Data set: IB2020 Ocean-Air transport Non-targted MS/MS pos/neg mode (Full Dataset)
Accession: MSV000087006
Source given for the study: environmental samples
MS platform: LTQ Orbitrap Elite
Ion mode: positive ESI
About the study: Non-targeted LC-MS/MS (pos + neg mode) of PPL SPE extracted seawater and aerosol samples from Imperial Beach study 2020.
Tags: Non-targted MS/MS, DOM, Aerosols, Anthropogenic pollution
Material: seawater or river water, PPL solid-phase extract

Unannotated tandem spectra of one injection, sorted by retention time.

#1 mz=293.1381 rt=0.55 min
293.1346:100 90.9759:67 224.9263:14 233.1156:8 178.9591:5 153.8387:5 137.0871:5 102.0497:5 73.9854:5 141.8199:4 204.8060:4 182.8415:4 97.8895:4 190.1943:4 291.3367:4 75.0247:4

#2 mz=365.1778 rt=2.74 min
365.1764:100 347.1663:45 348.1707:5

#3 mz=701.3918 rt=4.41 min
701.3898:100 701.4937:3 701.5406:3

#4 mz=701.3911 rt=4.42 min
701.3900:100 701.4952:3 701.5413:3

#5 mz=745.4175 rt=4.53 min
745.4153:100 745.5280:4 745.5826:4

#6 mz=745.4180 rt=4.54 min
745.4167:100 745.5835:3

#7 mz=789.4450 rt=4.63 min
789.4416:100 789.6230:4 789.5656:3

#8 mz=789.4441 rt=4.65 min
789.4422:100 789.6236:3 789.5646:3

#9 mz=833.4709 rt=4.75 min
833.4678:100 833.6020:4 833.6650:3

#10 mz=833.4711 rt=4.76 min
833.4678:100 833.6647:3 833.6013:3

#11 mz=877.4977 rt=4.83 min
877.4943:100 877.7065:3

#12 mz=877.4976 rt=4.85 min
877.4938:100 877.7060:3

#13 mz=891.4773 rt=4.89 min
891.4738:100 407.1887:1 363.1614:1 451.2148:1 495.2407:1 507.2718:1 364.1618:1 539.2612:1

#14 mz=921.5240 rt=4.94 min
921.5209:100 921.7496:4 921.6769:4

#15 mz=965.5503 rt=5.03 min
965.5456:100 965.7101:4 965.7914:4

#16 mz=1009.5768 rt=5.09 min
1009.5719:100 1009.7534:5 1009.8328:4

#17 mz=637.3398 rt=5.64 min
637.3377:100

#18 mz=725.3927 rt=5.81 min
725.3904:100 163.0755:1

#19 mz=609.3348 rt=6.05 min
609.3370:100 484.2784:40 359.1952:11 485.2813:1

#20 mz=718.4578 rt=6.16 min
215.1270:100 259.1523:30 303.1799:23 133.0860:19 89.0595:13 347.2064:11 205.2602:8 452.3676:6 214.9054:6 209.2275:6 701.8071:6 712.4527:6 120.0111:6 712.5656:6 602.6093:5 154.9621:5 196.9363:5 243.7972:5

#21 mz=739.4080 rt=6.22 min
739.4058:100

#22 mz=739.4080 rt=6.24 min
739.4053:100 739.5189:4 739.5685:4

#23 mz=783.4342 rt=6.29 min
783.4319:100 783.5565:3 783.6118:3

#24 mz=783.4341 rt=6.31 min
783.4313:100 783.6105:3

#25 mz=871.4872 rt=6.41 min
871.4838:100 871.6285:3

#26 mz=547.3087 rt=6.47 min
547.3063:100

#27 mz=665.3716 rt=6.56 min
665.3694:100

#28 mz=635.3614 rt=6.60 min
635.3585:100

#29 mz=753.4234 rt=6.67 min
753.4213:100 753.5901:3 753.5416:3

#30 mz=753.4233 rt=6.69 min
753.4212:100 323.2563:1

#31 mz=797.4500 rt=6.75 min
797.4467:100 323.2546:1

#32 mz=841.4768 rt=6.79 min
841.4728:100 188.1346:1

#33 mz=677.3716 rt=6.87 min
677.3689:100

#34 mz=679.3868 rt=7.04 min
679.3848:100 679.5300:4 679.4841:3

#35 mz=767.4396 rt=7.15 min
767.4364:100 767.6105:3 767.5549:3

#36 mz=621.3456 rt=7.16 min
621.3434:100

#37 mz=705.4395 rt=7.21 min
705.4362:100 704.4243:22

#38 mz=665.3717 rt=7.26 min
665.3688:100 665.5088:3

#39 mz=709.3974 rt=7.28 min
709.3956:100

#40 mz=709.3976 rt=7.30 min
709.3948:100 709.5491:3

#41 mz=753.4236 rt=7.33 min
753.4202:100 753.5894:3 753.5380:3

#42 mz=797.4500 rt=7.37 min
797.4476:100 797.5734:3

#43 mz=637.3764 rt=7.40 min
637.3745:100

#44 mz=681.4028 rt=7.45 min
681.4008:100

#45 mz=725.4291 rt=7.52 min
725.4260:100 724.4163:5

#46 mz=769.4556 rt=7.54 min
769.4529:100

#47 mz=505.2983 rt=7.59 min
505.2959:100 504.2825:27

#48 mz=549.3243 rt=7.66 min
549.3198:100 548.3064:29

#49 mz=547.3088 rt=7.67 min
547.3132:100 195.1990:1

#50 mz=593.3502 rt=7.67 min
593.3474:100 591.3256:1

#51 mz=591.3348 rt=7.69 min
591.3315:100

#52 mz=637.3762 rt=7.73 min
637.3709:100 635.3583:3

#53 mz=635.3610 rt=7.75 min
635.3578:100

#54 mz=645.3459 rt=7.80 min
645.3392:100 575.2154:1

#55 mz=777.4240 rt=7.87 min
777.4158:100 549.1784:1 726.3570:1 724.7661:1 761.8285:1 194.9702:1 167.8709:1 543.4113:1 149.0775:1 261.0575:1 604.9697:1 491.1379:1 108.0872:1 76.0804:1

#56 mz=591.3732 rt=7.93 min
591.3696:100 590.3574:31

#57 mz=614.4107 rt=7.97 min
271.1893:100 315.2150:11 359.2381:10 89.0589:9

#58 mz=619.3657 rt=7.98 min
619.3643:100

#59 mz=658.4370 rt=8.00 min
271.1891:100 206.4828:19

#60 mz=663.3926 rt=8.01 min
663.3895:100 663.5287:3 663.4865:3

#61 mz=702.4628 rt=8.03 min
271.1894:100 94.1198:16

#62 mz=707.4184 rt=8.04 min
707.4160:100

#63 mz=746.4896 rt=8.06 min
61.7740:100

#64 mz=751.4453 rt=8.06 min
751.4423:100 625.5121:1 461.2506:1 642.2831:1 147.1144:1 156.0148:1 585.3310:1 699.1434:1 404.4610:1 87.9263:1 101.9859:1

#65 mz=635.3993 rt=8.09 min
635.3947:100 634.3829:42

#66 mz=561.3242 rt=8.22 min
561.3217:100 419.2218:1

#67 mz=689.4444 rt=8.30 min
689.4418:100 590.6594:1 592.9211:1 427.5148:1 480.3067:1 374.7547:1 392.0512:1 184.0492:1 105.1318:1 56.0103:1 487.5194:1 327.7735:1 98.9052:1 98.9103:1

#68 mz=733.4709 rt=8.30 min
733.4679:100

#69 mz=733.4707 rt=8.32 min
733.4673:100 93.0752:1 710.0503:1 113.0975:1 661.7118:1 433.0472:1 316.8024:1 77.9944:1 603.3163:1 231.1314:1 247.1683:1 371.2602:1 185.9719:1 500.6661:1 99.1293:1 147.9121:1 77.0862:1

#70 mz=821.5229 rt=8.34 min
821.5198:100 821.6492:5 821.7126:4

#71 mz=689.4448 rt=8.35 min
689.4421:100 85.9915:1 371.8816:1 487.8566:1 337.2138:1 152.0235:1 476.1494:1 448.6571:1 132.1305:1 114.9214:1 122.9871:1 59.0157:1 86.0275:1 55.9537:1

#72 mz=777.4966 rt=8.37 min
777.4935:100 516.6157:1 284.1657:1 543.4032:1 105.0485:1 572.2092:1 694.1351:1 240.8590:1 321.7042:1 245.7589:1 69.9171:1 125.1234:1 56.0069:1 204.1648:1 102.0919:1 86.9673:1 60.9829:1

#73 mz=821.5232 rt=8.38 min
821.5199:100

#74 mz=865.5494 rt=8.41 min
865.5482:100 604.5563:2 149.1914:2 486.0189:1 149.9904:1 256.1712:1 437.0546:1 429.7621:1 172.1319:1
